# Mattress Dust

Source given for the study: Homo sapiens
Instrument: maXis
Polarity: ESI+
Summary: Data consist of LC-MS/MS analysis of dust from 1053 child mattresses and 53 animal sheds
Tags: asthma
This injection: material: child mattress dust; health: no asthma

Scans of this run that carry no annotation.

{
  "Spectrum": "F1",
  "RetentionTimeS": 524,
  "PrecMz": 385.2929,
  "peaks": [[385.2924, 100], [324.3208, 1], [298.2817, 4], [297.2780, 18]]
}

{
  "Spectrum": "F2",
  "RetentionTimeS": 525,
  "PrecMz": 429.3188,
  "peaks": [[429.3179, 100], [324.3268, 4], [311.2960, 3], [271.1547, 4], [262.2217, 2], [261.2164, 5], [209.1143, 3], [165.0885, 8], [121.0628, 7]]
}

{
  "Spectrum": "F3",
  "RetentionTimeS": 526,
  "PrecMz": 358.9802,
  "peaks": [[358.9783, 22], [241.9664, 4], [239.9681, 7], [231.9710, 10], [229.9714, 12], [228.9643, 4], [152.0132, 2], [117.0549, 6], [116.0523, 100], [88.0223, 3]]
}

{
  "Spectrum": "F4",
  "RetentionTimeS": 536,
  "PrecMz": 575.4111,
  "peaks": [[575.4106, 100]]
}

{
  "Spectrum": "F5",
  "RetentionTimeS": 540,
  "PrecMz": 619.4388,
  "peaks": [[619.4379, 100], [133.0820, 3]]
}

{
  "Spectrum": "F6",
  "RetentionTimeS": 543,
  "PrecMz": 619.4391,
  "peaks": [[619.4391, 100], [177.1087, 1]]
}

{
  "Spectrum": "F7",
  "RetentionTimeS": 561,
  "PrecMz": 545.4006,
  "peaks": [[545.4001, 100], [543.3410, 2]]
}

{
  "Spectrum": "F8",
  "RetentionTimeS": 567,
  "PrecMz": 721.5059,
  "peaks": [[721.5048, 100]]
}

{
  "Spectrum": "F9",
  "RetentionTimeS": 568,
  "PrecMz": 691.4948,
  "peaks": [[691.4933, 100]]
}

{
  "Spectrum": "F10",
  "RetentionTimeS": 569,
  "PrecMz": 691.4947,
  "peaks": [[691.4939, 100], [690.7510, 5]]
}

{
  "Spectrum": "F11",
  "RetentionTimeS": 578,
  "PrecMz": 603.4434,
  "peaks": [[603.4420, 100], [603.0307, 3]]
}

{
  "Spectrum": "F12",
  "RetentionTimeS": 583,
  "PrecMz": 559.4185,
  "peaks": [[559.4185, 100], [311.2967, 1]]
}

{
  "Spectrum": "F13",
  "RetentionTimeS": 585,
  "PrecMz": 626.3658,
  "peaks": [[626.3668, 100], [507.3282, 5], [417.2567, 3], [361.2153, 3], [242.1641, 3]]
}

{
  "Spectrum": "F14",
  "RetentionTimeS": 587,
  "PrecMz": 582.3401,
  "peaks": [[582.3405, 100], [463.3070, 4], [456.1961, 2], [311.2904, 5], [246.0718, 2], [229.1419, 4], [202.0488, 3]]
}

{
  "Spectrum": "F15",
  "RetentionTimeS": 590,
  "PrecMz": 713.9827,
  "peaks": [[471.3260, 26], [421.2475, 43], [377.2142, 25], [375.1974, 28], [333.1897, 42], [221.1390, 41], [210.1150, 26], [188.1031, 100], [177.1115, 89], [166.0905, 76], [144.0750, 77], [134.0901, 25], [133.0851, 72], [124.0794, 24]]
}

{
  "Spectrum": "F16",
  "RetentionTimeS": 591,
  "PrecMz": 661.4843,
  "peaks": [[661.4863, 100]]
}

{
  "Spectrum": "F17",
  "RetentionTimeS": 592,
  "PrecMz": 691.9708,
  "peaks": [[421.2398, 28], [377.2149, 53], [333.1925, 30], [313.3125, 26], [289.1656, 21], [225.2597, 21], [221.1392, 42], [210.1154, 22], [188.1033, 25], [177.1113, 62], [166.0876, 35], [144.0756, 100], [133.0851, 82], [124.0802, 19]]
}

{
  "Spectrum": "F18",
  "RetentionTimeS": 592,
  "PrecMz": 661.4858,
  "peaks": [[661.4866, 100]]
}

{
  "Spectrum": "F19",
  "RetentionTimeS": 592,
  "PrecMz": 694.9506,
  "peaks": [[694.9489, 100], [692.4987, 11], [691.5037, 12], [333.1860, 7], [188.1011, 4], [177.1146, 4], [166.0902, 13], [144.0761, 9], [133.0857, 6]]
}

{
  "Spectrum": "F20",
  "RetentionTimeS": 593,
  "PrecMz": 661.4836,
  "peaks": [[661.4852, 100], [377.2191, 3], [188.1003, 2], [177.1138, 2], [133.0847, 2]]
}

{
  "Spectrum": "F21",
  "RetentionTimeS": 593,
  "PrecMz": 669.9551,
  "peaks": [[507.2697, 16], [442.3293, 18], [419.2235, 22], [377.2140, 41], [333.1865, 22], [311.2926, 20], [221.1383, 39], [210.1129, 28], [199.1263, 18], [188.1002, 42], [177.1098, 100], [166.0900, 63], [144.0761, 63], [133.0851, 92], [131.0674, 17], [124.0795, 20], [102.0719, 21]]
}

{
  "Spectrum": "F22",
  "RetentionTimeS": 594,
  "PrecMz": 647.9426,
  "peaks": [[639.3577, 26], [471.3221, 33], [377.2138, 71], [333.1831, 70], [289.1628, 43], [210.1173, 26], [188.1016, 40], [177.1107, 83], [166.0893, 61], [144.0748, 60], [133.0848, 100]]
}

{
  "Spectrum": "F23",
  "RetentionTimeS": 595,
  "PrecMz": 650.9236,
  "peaks": [[650.9229, 100], [648.4749, 17], [647.4686, 13], [457.3153, 5], [377.2201, 7], [333.1901, 4], [289.1671, 7], [210.1162, 4], [178.1185, 6], [177.1079, 8], [166.0879, 4], [144.0761, 17], [133.0847, 10]]
}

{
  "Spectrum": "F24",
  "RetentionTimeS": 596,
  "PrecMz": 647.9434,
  "peaks": [[485.3490, 28], [421.2367, 34], [377.2148, 30], [333.1894, 50], [221.1361, 38], [219.1241, 23], [188.1031, 48], [177.1126, 88], [166.0888, 39], [144.0777, 100], [133.0836, 74]]
}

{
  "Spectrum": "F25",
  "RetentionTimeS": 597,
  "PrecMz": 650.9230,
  "peaks": [[650.9252, 83], [648.4731, 100], [647.4703, 92], [166.0863, 7], [133.0845, 7]]
}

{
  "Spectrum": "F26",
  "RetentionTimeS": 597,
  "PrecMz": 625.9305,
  "peaks": [[569.3182, 15], [501.3432, 19], [421.2439, 25], [419.2225, 17], [399.2776, 17], [377.2108, 37], [333.1875, 16], [265.1666, 19], [243.1486, 15], [232.1326, 15], [221.1372, 30], [210.1188, 22], [188.1038, 43], [177.1110, 65], [166.0892, 49], [144.0752, 46], [133.0848, 100]]
}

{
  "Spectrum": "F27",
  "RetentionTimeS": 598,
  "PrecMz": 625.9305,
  "peaks": [[377.2104, 26], [333.1875, 16], [331.1664, 30], [300.2227, 16], [289.1661, 15], [287.1405, 16], [283.2631, 34], [210.1142, 20], [188.1000, 15], [177.1107, 100], [166.0880, 37], [144.0760, 81], [133.0851, 55], [124.0804, 28], [111.1153, 16], [102.0679, 17]]
}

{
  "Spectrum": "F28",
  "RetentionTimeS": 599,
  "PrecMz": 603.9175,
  "peaks": [[569.3145, 17], [443.2959, 21], [421.2406, 17], [377.2123, 40], [333.1892, 44], [221.1366, 41], [210.1137, 20], [188.0980, 39], [178.1166, 34], [177.1127, 66], [166.0875, 57], [155.0950, 31], [144.0768, 60], [133.0853, 100]]
}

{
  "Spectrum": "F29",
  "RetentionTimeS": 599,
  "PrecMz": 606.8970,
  "peaks": [[606.8978, 75], [604.4476, 100], [603.4453, 73], [455.3272, 4], [333.1865, 5], [166.0900, 3], [144.0775, 6], [133.0847, 5]]
}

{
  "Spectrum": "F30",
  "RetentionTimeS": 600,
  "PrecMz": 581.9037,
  "peaks": [[499.3589, 18], [435.2262, 18], [377.2144, 41], [333.1884, 27], [311.2981, 18], [289.1630, 24], [284.2666, 20], [283.2610, 52], [243.1157, 18], [221.1371, 43], [188.1010, 42], [177.1110, 71], [166.0894, 34], [146.0938, 22], [144.0773, 60], [133.0853, 100], [131.0693, 21], [89.0611, 20]]
}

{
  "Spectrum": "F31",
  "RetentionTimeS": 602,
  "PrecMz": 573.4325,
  "peaks": [[573.4334, 100]]
}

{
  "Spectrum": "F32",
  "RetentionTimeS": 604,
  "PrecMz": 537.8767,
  "peaks": [[525.2867, 29], [377.2129, 34], [333.1836, 33], [283.2591, 37], [188.0989, 27], [177.1089, 74], [175.0971, 21], [166.0888, 22], [144.0749, 39], [133.0850, 100]]
}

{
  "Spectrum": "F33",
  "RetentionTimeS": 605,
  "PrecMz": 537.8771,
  "peaks": [[525.2817, 62], [441.3259, 30], [422.2380, 31], [421.2407, 37], [419.2284, 63], [377.2095, 66], [333.1841, 35], [221.1371, 48], [188.1023, 30], [177.1099, 100], [166.0879, 63], [144.0756, 88], [133.0858, 63], [124.0825, 47]]
}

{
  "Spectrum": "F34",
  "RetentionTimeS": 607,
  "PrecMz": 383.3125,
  "peaks": [[383.3122, 100], [368.3843, 12], [338.3813, 4]]
}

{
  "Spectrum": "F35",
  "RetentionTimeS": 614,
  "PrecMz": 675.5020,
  "peaks": [[675.5015, 100], [675.3739, 13]]
}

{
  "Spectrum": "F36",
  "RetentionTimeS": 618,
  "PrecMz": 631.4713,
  "peaks": [[631.4748, 100], [333.1849, 5]]
}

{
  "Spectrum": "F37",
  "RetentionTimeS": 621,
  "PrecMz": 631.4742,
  "peaks": [[631.4741, 100], [628.3872, 2]]
}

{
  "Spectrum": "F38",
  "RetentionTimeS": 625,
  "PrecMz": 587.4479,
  "peaks": [[587.4488, 100]]
}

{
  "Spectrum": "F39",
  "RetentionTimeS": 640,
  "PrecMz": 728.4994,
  "peaks": [[728.4988, 72], [421.2438, 53], [377.2197, 60], [221.1328, 72], [210.1120, 77], [199.1316, 37], [178.1138, 78], [177.1111, 53], [166.0879, 63], [155.1028, 42], [144.0721, 61], [133.0856, 100]]
}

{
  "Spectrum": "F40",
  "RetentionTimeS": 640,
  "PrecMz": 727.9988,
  "peaks": [[333.1874, 30], [276.1522, 38], [221.1370, 27], [210.1152, 32], [188.1015, 53], [177.1080, 99], [166.0882, 65], [144.0774, 97], [133.0857, 100]]
}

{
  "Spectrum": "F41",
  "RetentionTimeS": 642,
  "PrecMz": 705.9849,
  "peaks": [[421.2397, 31], [377.2159, 22], [375.1975, 22], [333.1895, 36], [314.2452, 23], [221.1373, 24], [210.1147, 35], [188.1005, 64], [177.1118, 55], [166.0887, 59], [144.0773, 99], [134.0867, 29], [133.0847, 100]]
}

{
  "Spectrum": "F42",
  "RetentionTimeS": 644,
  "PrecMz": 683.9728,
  "peaks": [[471.3339, 23], [422.2516, 31], [421.2363, 52], [419.2172, 28], [378.2172, 22], [377.2097, 30], [336.2556, 22], [333.1837, 29], [331.1706, 22], [254.1403, 27], [221.1373, 31], [210.1107, 42], [188.1023, 44], [177.1094, 100], [166.0893, 75], [144.0752, 76], [133.0859, 96], [124.0800, 26]]
}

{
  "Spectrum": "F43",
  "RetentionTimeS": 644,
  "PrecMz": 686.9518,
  "peaks": [[686.9500, 100], [421.2468, 5], [377.2133, 3], [289.1648, 3], [221.1397, 5], [210.1167, 5], [188.1036, 6], [177.1129, 12], [166.0867, 10], [144.0756, 10], [133.0857, 12]]
}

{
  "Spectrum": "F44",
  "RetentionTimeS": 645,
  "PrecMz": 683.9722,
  "peaks": [[487.3131, 21], [421.2380, 23], [419.2272, 24], [377.2132, 34], [333.1908, 35], [289.1633, 31], [232.1282, 24], [221.1350, 44], [188.1030, 34], [178.1102, 24], [177.1104, 56], [166.0882, 57], [144.0763, 100], [133.0856, 95]]
}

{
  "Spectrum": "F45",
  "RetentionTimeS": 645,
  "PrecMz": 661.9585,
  "peaks": [[657.3640, 28], [499.3458, 22], [471.3374, 23], [457.3131, 24], [421.2426, 29], [377.2142, 29], [333.1891, 59], [314.2330, 21], [254.1420, 23], [232.1263, 22], [221.1386, 40], [199.1216, 25], [188.1005, 77], [177.1120, 87], [166.0878, 78], [155.0984, 28], [144.0752, 100], [133.0849, 66]]
}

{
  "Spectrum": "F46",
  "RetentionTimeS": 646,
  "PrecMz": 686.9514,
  "peaks": [[686.9517, 100], [188.0997, 11], [166.0842, 8], [144.0758, 11]]
}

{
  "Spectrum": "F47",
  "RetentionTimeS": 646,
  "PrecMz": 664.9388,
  "peaks": [[664.9376, 100], [657.3734, 2], [377.2102, 4], [333.1903, 4], [188.1009, 4], [177.1146, 6], [166.0894, 7], [144.0760, 7], [133.0838, 4]]
}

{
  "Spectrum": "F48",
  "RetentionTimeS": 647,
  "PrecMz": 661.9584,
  "peaks": [[659.4645, 30], [657.3643, 18], [569.3075, 17], [513.3846, 23], [421.2393, 19], [377.2101, 34], [333.1853, 25], [265.1617, 20], [232.1315, 18], [221.1389, 33], [210.1167, 31], [188.1008, 46], [177.1113, 53], [166.0889, 54], [144.0752, 100], [133.0844, 49], [124.0770, 16], [102.0657, 18]]
}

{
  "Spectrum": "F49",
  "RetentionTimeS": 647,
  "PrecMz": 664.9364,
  "peaks": [[664.9367, 100], [471.3230, 3], [421.2451, 4], [377.2149, 5], [221.1375, 5], [177.1136, 11], [166.0880, 7], [144.0735, 6], [133.0853, 8]]
}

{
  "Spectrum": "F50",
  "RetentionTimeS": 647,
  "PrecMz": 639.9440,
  "peaks": [[613.3389, 21], [569.3177, 18], [515.3552, 18], [499.3567, 19], [421.2412, 46], [377.2143, 45], [333.1880, 38], [311.2943, 33], [285.2778, 21], [283.2614, 46], [232.1237, 23], [188.1004, 46], [177.1109, 94], [166.0891, 73], [144.0755, 64], [133.0839, 100]]
}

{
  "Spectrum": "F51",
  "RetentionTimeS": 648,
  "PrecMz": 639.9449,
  "peaks": [[613.3428, 27], [421.2403, 29], [377.2126, 36], [333.1863, 21], [311.2912, 45], [285.2772, 22], [283.2662, 42], [232.1290, 26], [210.1152, 22], [199.1224, 18], [188.1023, 33], [177.1113, 71], [166.0883, 84], [144.0756, 93], [133.0850, 100], [122.0655, 17], [117.0914, 18], [102.0655, 22]]
}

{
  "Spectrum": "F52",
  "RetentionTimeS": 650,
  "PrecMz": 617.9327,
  "peaks": [[615.4459, 45], [614.3410, 15], [569.3150, 14], [525.2899, 15], [465.2708, 25], [464.2522, 18], [463.2444, 22], [421.2369, 36], [419.2173, 20], [377.2115, 43], [333.1881, 21], [221.1406, 24], [188.1006, 34], [177.1114, 48], [166.0887, 32], [144.0753, 56], [133.0852, 100], [131.0712, 21]]
}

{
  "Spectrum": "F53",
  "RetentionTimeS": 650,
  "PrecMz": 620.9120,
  "peaks": [[620.9108, 100], [613.3284, 2], [507.2780, 2], [499.3529, 3], [443.3145, 2], [421.2355, 2], [413.2833, 3], [378.2160, 2], [377.2065, 4], [334.1939, 2], [333.1855, 4], [289.1580, 2], [210.1159, 2], [188.1048, 3], [177.1103, 4], [166.0916, 5], [144.0754, 10], [133.0846, 8]]
}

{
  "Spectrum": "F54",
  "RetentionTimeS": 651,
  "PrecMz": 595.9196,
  "peaks": [[569.3105, 33], [515.3654, 28], [469.3426, 22], [463.2501, 21], [421.2322, 32], [378.2168, 28], [377.2120, 41], [333.1906, 34], [287.1429, 20], [222.1433, 28], [221.1371, 63], [210.1122, 20], [188.1006, 23], [177.1107, 75], [166.0885, 56], [144.0748, 100], [134.0881, 30], [133.0845, 65]]
}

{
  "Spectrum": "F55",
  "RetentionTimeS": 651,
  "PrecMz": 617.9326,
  "peaks": [[615.4493, 21], [613.3322, 22], [569.3054, 27], [421.2436, 32], [419.2229, 23], [377.2154, 20], [333.1859, 27], [289.1640, 21], [188.1010, 38], [177.1097, 100], [166.0880, 64], [144.0739, 46], [133.0858, 69]]
}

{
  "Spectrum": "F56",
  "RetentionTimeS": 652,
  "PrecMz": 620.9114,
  "peaks": [[620.9110, 100], [540.0004, 7], [377.2134, 6], [188.1025, 7], [177.1103, 6], [166.0862, 7], [144.0755, 10], [133.0863, 8]]
}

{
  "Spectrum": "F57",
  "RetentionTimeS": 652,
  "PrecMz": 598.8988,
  "peaks": [[598.8984, 100], [569.3205, 2], [457.3141, 2], [443.3005, 3], [421.2443, 3], [377.2133, 5], [333.1873, 3], [331.1647, 3], [221.1399, 4], [188.0996, 2], [177.1105, 10], [166.0864, 3], [144.0744, 3], [135.1024, 3], [133.0839, 4]]
}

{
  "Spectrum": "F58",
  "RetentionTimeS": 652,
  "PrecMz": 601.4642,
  "peaks": [[601.4629, 100], [599.9015, 12], [599.4006, 49], [598.8974, 69], [598.3954, 48]]
}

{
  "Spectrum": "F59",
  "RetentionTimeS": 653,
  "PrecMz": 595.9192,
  "peaks": [[471.3289, 25], [421.2365, 41], [377.2153, 57], [375.1971, 29], [333.1837, 50], [271.2603, 28], [243.1215, 22], [241.1863, 28], [221.1376, 36], [210.1147, 21], [188.1018, 26], [177.1102, 61], [175.0966, 21], [166.0876, 60], [144.0763, 64], [133.0848, 100], [113.1340, 20], [102.0670, 27]]
}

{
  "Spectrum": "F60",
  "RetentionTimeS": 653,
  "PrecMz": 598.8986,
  "peaks": [[598.8977, 100], [377.2120, 5], [333.1933, 8], [329.2913, 5], [188.0991, 7], [166.0878, 4], [144.0737, 9], [133.0828, 5]]
}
